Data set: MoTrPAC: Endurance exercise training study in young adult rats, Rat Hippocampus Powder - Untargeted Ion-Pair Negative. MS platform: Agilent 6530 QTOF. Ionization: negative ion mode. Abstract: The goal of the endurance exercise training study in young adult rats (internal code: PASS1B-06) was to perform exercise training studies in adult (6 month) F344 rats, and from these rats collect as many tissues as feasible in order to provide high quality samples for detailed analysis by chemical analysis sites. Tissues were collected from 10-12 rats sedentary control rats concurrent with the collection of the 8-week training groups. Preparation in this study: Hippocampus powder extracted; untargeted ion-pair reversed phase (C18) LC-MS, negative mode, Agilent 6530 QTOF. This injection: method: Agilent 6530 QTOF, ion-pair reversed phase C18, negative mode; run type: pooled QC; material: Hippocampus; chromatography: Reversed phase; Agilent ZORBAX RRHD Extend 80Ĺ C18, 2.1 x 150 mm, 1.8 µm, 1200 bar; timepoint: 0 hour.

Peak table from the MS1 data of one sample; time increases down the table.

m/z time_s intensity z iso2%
692.915 10 1.0e3 - -
632.885 11 9.9e2 - -
472.966 12 1.0e3 - -
680.949 16 1.1e3 - -
966.001 20 3.8e3 1 -
1062.019 20 2.7e3 1 -
1155.977 20 2.3e3 - -
805.984 20 1.9e3 - -
119.036 20 1.6e3 - -
1037.930 21 3.5e3 1 -
1079.941 21 1.5e3 - -
640.947 22 9.8e2 - -
520.973 23 9.9e2 - -
694.911 25 1.1e3 - -
618.919 25 1.1e3 - -
560.954 27 1.0e3 - -
534.925 30 1.1e3 - -
680.959 30 1.1e3 - -
704.973 30 1.0e3 - -
622.973 31 1.4e3 - -
736.900 32 9.8e2 - -
610.902 33 1.0e3 - -
656.955 34 1.0e3 - -
616.931 35 1.3e3 - -
476.964 35 1.0e3 - -
558.967 36 1.2e3 - -
574.954 37 1.4e3 - -
700.926 37 1.2e3 - -
392.965 38 9.7e2 - -
576.937 41 1.6e3 - -
538.996 45 1.2e3 - -
616.923 46 1.4e3 - -
381.009 49 1.9e3 - -
650.926 49 9.8e2 - -
604.974 50 1.3e3 - -
116.929 53 3.0e3 - -
610.907 53 1.2e3 - -
618.915 53 1.0e3 - -
99.926 56 1.1e3 - -
1160.950 61 3.6e3 - -
1107.980 61 3.6e3 - -
1103.937 61 3.1e3 - -
1038.938 61 2.9e3 - -
946.978 61 2.8e3 - -
1194.925 61 2.6e3 - -
748.018 62 4.2e3 - -
749.015 62 3.8e3 - -
1108.970 62 3.7e3 - -
602.982 62 2.4e3 - -
569.029 62 2.1e3 - -
1052.909 63 4.0e3 - -
872.924 63 4.0e3 - -
299.017 65 3.9e3 - -
970.910 65 2.8e3 - -
405.018 66 3.9e3 - -
1142.945 66 3.8e3 - -
1110.893 66 1.8e3 - -
1179.942 67 3.9e3 1 61
158.998 67 3.9e3 - -
1039.908 67 3.3e3 - -
1122.416 67 3.3e3 - -
999.964 67 2.1e3 - -
897.933 67 2.1e3 - -
1191.883 67 1.9e3 - -
928.882 68 3.9e3 - -
1171.412 68 3.7e3 - -
1048.955 68 3.5e3 - -
1196.432 68 3.3e3 2 -
1082.418 68 3.1e3 2 -
1147.441 68 3.0e3 2 -
913.909 68 2.8e3 - -
934.942 68 2.5e3 - -
1093.905 68 2.5e3 - -
1057.452 68 2.3e3 - -
1025.441 68 2.1e3 - -
536.956 68 2.0e3 - -
1048.898 69 3.0e3 - -
979.005 69 2.3e3 - -
127.052 74 2.8e3 - -
316.117 74 2.1e3 - -
573.220 74 2.0e3 - -
1042.278 75 3.7e3 - -
278.982 75 3.6e3 - -
794.108 75 2.4e3 - -
537.005 75 2.3e3 - -
660.158 76 4.0e3 - -
1015.254 76 3.8e3 - -
459.141 76 2.3e3 - -
374.037 77 4.2e3 - -
432.130 78 2.9e3 - -
1157.411 78 2.0e3 - -
727.232 78 2.0e3 - -
664.306 78 1.8e3 - -
988.355 78 1.2e3 - -
1073.394 79 4.3e3 1 27
601.202 79 3.8e3 - -
292.081 79 3.4e3 - -
470.132 79 2.5e3 - -
438.149 79 1.8e3 - -
1125.481 79 1.5e3 - -
466.126 79 1.5e3 - -
533.142 79 9.9e2 - -
407.202 80 3.4e3 - -
669.341 80 2.6e3 - -
1057.422 80 2.0e3 1 -
66.992 80 1.3e3 - -
669.206 80 1.1e3 - -
276.132 81 3.3e3 - -
256.051 81 3.0e3 - -
1079.453 81 2.5e3 - -
367.106 81 1.7e3 - -
476.189 81 1.1e3 - -
427.128 81 1.1e3 - -
852.407 82 3.2e3 - -
226.039 82 2.4e3 - -
283.114 82 2.0e3 - -
277.059 82 1.9e3 - -
464.248 82 1.8e3 - -
796.285 82 1.7e3 - -
139.985 83 2.0e3 - -
1188.574 83 1.6e3 - -
265.026 84 4.1e3 - -
307.075 84 3.9e3 - -
454.147 85 4.3e3 - -
637.211 85 4.3e3 - -
899.350 85 3.3e3 - -
909.301 85 3.3e3 - -
543.170 85 3.2e3 - -
1050.319 85 3.1e3 - -
905.206 85 1.3e3 - -
1051.946 85 1.3e3 - -
496.192 85 1.3e3 - -
293.063 85 1.2e3 - -
397.114 85 1.1e3 - -
1018.223 86 4.0e3 - -
835.158 86 3.8e3 - -
694.138 86 3.6e3 - -
1060.268 86 3.6e3 1 -
422.050 86 3.5e3 - -
553.119 86 2.8e3 - -
506.144 86 2.5e3 - -
617.147 86 2.1e3 - -
982.995 86 2.1e3 - -
774.137 86 1.9e3 - -
1191.332 86 1.9e3 - -
889.235 86 1.8e3 - -
961.295 86 1.7e3 - -
716.119 86 1.7e3 - -
633.122 86 1.3e3 - -
1102.316 86 1.3e3 - -
1033.988 86 1.2e3 - -
847.187 86 1.2e3 - -
1149.290 86 1.0e3 - -
1172.271 86 1.0e3 - -
758.166 87 3.2e3 - -
1040.205 87 2.4e3 1 -
1159.242 87 2.3e3 1 -
899.186 87 2.2e3 - -
915.160 87 2.0e3 - -
242.080 87 1.9e3 - -
998.157 87 1.9e3 - -
857.140 87 1.8e3 - -
873.106 87 1.4e3 - -
976.175 87 1.4e3 - -
1139.175 87 1.2e3 1 -
1082.252 87 1.2e3 - -
732.089 87 1.1e3 - -
1062.183 87 1.1e3 - -
1078.158 87 1.0e3 - -
1181.222 87 2.5e3 - -
1056.174 87 2.1e3 - -
643.070 87 1.9e3 - -
955.971 87 1.9e3 - -
1197.192 87 1.4e3 - -
1098.223 87 1.4e3 - -
957.205 87 1.1e3 - -
1036.111 87 9.7e2 - -
627.098 88 3.6e3 1 -
971.248 88 2.2e3 1 -
967.154 88 1.8e3 - -
846.108 88 1.6e3 - -
689.209 88 1.5e3 - -
649.081 88 1.2e3 - -
324.081 88 1.1e3 - -
562.071 88 1.1e3 - -
1092.201 89 3.6e3 1 -
951.183 89 3.2e3 - -
888.156 89 2.2e3 - -
810.164 89 2.2e3 - -
1112.266 89 1.9e3 - -
826.138 89 1.5e3 - -
1126.139 89 1.2e3 - -
1148.126 89 1.1e3 - -
987.039 89 9.8e2 - -
925.107 90 4.0e3 1 -
784.088 90 3.4e3 1 23
1072.136 90 2.6e3 - -
1108.172 90 2.5e3 - -
669.145 90 2.1e3 - -
806.071 90 1.8e3 - -
